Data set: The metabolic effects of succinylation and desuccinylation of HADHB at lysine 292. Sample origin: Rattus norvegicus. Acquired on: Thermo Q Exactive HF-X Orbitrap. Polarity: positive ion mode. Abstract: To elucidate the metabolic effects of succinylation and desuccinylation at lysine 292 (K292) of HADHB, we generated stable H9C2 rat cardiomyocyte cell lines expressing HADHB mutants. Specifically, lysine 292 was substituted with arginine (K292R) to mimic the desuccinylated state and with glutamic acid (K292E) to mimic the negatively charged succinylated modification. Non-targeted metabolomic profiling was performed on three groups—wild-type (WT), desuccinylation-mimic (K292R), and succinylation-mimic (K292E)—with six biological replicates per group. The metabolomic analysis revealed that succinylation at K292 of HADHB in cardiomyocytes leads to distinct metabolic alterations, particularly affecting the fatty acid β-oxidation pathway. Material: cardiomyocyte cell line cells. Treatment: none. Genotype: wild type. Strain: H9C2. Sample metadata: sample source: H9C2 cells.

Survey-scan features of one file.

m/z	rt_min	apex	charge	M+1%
83.0610	0.39	7.7e7	-	-
84.0812	0.60	3.4e7	-	-
89.1080	0.60	3.2e7	1	4
229.0993	0.60	2.8e7	3	28
132.0772	0.60	2.1e7	-	-
145.6075	0.60	1.4e7	-	-
94.0457	0.60	1.3e7	-	-
251.1604	0.60	1.2e7	1	16
343.1443	0.60	1.2e7	2	27
200.7655	0.61	1.7e7	3	26
129.1387	0.62	6.7e7	1	8
112.1126	0.62	5.4e7	1	7
205.4384	0.62	1.7e7	3	37
168.1468	0.63	2.0e7	-	-
638.0129	0.64	2.6e7	-	-
720.0147	0.64	2.1e7	-	-
802.0227	0.64	1.8e7	-	-
268.9977	0.66	1.2e9	1	7
186.9957	0.66	8.4e8	1	5
351.0009	0.66	4.0e8	1	9
433.0033	0.66	3.7e8	1	12
515.0081	0.66	3.4e8	1	13
597.0141	0.66	1.9e8	1	16
679.0122	0.66	1.6e8	1	17
761.0187	0.66	1.1e8	1	21
843.0179	0.66	8.3e7	-	-
284.9712	0.66	6.1e7	1	8
202.9698	0.66	3.5e7	-	-
366.9757	0.66	2.8e7	1	9
130.0861	0.66	2.8e7	1	7
448.9791	0.66	2.7e7	-	-
191.0762	0.66	2.4e7	1	9
355.0819	0.66	1.6e7	-	-
156.0767	0.66	1.6e7	-	-
612.9867	0.66	1.4e7	-	-
556.0107	0.66	1.4e7	-	-
601.0909	0.66	1.4e7	-	-
217.0477	0.66	1.1e7	1	17
104.9929	0.67	9.2e8	1	2
147.1130	0.67	9.8e7	1	6
185.1148	0.67	9.3e7	1	9
301.1417	0.67	3.2e7	1	17
133.0974	0.67	2.1e7	-	-
96.0424	0.67	1.9e7	-	-
169.0951	0.67	1.8e7	-	-
227.1260	0.67	1.7e7	1	17
120.9663	0.67	1.2e7	-	-
146.1655	0.68	2.3e8	1	7
328.9374	0.68	8.6e7	-	-
305.0017	0.68	1.4e7	-	-
142.9482	0.69	4.2e8	-	-
164.9296	0.69	3.9e8	-	-
203.2232	0.69	3.6e7	-	-
183.9750	0.69	1.6e7	-	-
158.9220	0.69	1.5e7	-	-
222.8890	0.71	6.5e7	-	-
244.9538	0.71	4.9e7	-	-
180.9039	0.71	2.4e7	-	-
224.8848	0.71	1.9e7	-	-
282.9091	0.71	1.9e7	-	-
200.9062	0.71	1.8e7	-	-
246.9513	0.71	1.4e7	-	-
302.9114	0.71	1.3e7	-	-
302.8292	0.71	1.1e7	-	-
280.8465	0.72	5.4e7	-	-
282.8454	0.72	3.3e7	-	-
258.8645	0.72	3.3e7	-	-
260.8631	0.72	2.3e7	-	-
456.7158	0.72	2.2e7	-	-
318.8205	0.72	1.6e7	-	-
458.7135	0.72	1.6e7	-	-
316.8223	0.72	1.5e7	-	-
516.6763	0.72	1.4e7	-	-
376.7785	0.72	1.1e7	-	-
80.9483	0.73	3.8e8	-	-
82.9453	0.73	1.5e8	-	-
138.9068	0.73	1.0e8	-	-
196.8655	0.73	9.4e7	-	-
198.8624	0.73	8.8e7	-	-
140.9035	0.73	7.0e7	-	-
316.7772	0.73	4.4e7	-	-
200.8587	0.73	2.9e7	-	-
318.7737	0.73	1.5e7	-	-
394.7861	0.73	1.4e7	-	-
142.9005	0.73	1.2e7	-	-
574.6346	0.73	1.2e7	-	-
256.8199	0.74	1.2e8	-	-
254.8234	0.74	9.3e7	-	-
96.9224	0.74	7.8e7	-	-
314.7802	0.74	7.0e7	-	-
258.8175	0.74	5.9e7	-	-
372.7369	0.74	5.1e7	-	-
374.7343	0.74	4.2e7	-	-
312.7813	0.74	4.1e7	-	-
430.6963	0.74	3.8e7	-	-
432.6942	0.74	3.8e7	-	-
98.9194	0.74	2.9e7	-	-
272.7947	0.74	2.8e7	-	-
370.7402	0.74	2.7e7	-	-
490.6518	0.74	2.5e7	-	-
488.6565	0.74	2.2e7	-	-
270.7971	0.74	2.1e7	-	-
434.6916	0.74	2.0e7	-	-
330.7537	0.74	1.9e7	-	-
388.7103	0.74	1.9e7	-	-
214.8355	0.74	1.8e7	-	-
121.9745	0.74	1.8e7	-	-
376.7323	0.74	1.8e7	-	-
548.6125	0.74	1.7e7	-	-
492.6474	0.74	1.7e7	-	-
212.8397	0.74	1.7e7	-	-
390.7089	0.74	1.7e7	-	-
428.6982	0.74	1.6e7	-	-
274.7922	0.74	1.5e7	-	-
448.6670	0.74	1.4e7	-	-
446.6720	0.74	1.4e7	-	-
332.7516	0.74	1.4e7	-	-
546.6104	0.74	1.4e7	-	-
260.8158	0.74	1.3e7	-	-
328.7551	0.74	1.3e7	-	-
608.5640	0.74	1.3e7	-	-
606.5699	0.74	1.3e7	-	-
506.6251	0.74	1.3e7	-	-
550.6077	0.74	1.2e7	-	-
112.8959	0.74	1.2e7	-	-
283.0701	0.76	1.3e8	1	9
277.0621	0.76	3.2e7	1	10
398.9878	0.76	1.6e7	-	-
299.0433	0.76	1.4e7	-	-
400.9846	0.76	1.2e7	-	-
104.1075	0.77	4.5e8	1	5
261.0874	0.77	4.3e8	1	9
341.0286	0.77	2.1e7	1	12
219.0265	0.77	1.5e7	-	-
214.0060	0.77	1.1e7	-	-
154.0587	0.78	8.4e7	1	4
137.0712	0.78	4.3e7	1	8
136.0484	0.78	3.8e7	-	-
160.0343	0.78	3.0e7	-	-
406.1321	0.78	2.0e7	1	16
176.0405	0.78	1.4e7	-	-
192.0240	0.78	1.2e7	-	-
174.0142	0.79	7.0e7	1	6
132.9871	0.79	2.2e7	-	-
231.9719	0.79	2.0e7	-	-
114.0665	0.79	1.5e7	-	-
265.1121	0.79	1.2e7	-	-
226.0448	0.79	1.2e7	-	-
118.0866	0.81	4.0e7	1	5
162.0504	0.81	3.7e7	1	6
132.1020	0.81	3.2e7	1	7
280.8642	0.81	3.1e7	-	-
176.0659	0.81	2.9e7	-	-
256.0176	0.81	1.2e7	-	-
164.9474	0.82	2.0e7	-	-
104.9928	0.83	5.0e8	1	3
135.0032	0.83	2.2e8	1	4
186.9960	0.83	2.0e8	1	4
244.9538	0.83	1.3e8	1	4
268.9979	0.83	8.3e7	1	7
220.9090	0.83	8.1e7	1	3
162.9511	0.83	6.4e7	-	-
146.0187	0.83	3.0e7	-	-
302.9117	0.83	2.9e7	1	5
299.0099	0.83	2.6e7	1	9
274.9644	0.83	2.2e7	-	-
217.0067	0.83	2.2e7	-	-
360.8724	0.83	1.8e7	-	-
260.9287	0.83	1.6e7	-	-
384.9165	0.83	1.4e7	-	-
192.9615	0.83	1.4e7	-	-
418.8286	0.83	1.3e7	-	-
202.9698	0.83	1.2e7	-	-
150.9772	0.83	1.2e7	-	-
120.9663	0.83	1.2e7	-	-
80.9486	0.84	2.3e8	-	-
362.8687	0.84	1.6e7	-	-
236.8838	0.84	1.6e7	-	-
420.8306	0.84	1.4e7	-	-
278.8688	0.85	3.4e7	-	-
338.8250	0.87	2.0e7	-	-
336.8252	0.87	1.7e7	-	-
396.7847	0.87	1.4e7	-	-
82.9455	0.88	9.6e7	-	-
105.0425	0.89	4.7e7	-	-
158.1655	0.90	1.9e7	-	-
268.9980	0.95	1.8e8	1	7
351.0025	0.95	3.7e7	-	-
326.9576	0.95	2.4e7	-	-
433.0038	0.95	2.4e7	-	-
134.0187	0.95	2.0e7	-	-
84.0809	0.95	1.8e7	-	-
169.9862	0.95	1.6e7	-	-
120.0035	0.95	1.5e7	-	-
284.9715	0.95	1.4e7	-	-
225.0352	0.95	1.4e7	-	-
408.9594	0.95	1.4e7	-	-
140.0679	0.95	1.1e7	-	-
261.0874	0.97	7.9e8	1	9
343.1442	0.97	1.0e8	2	29
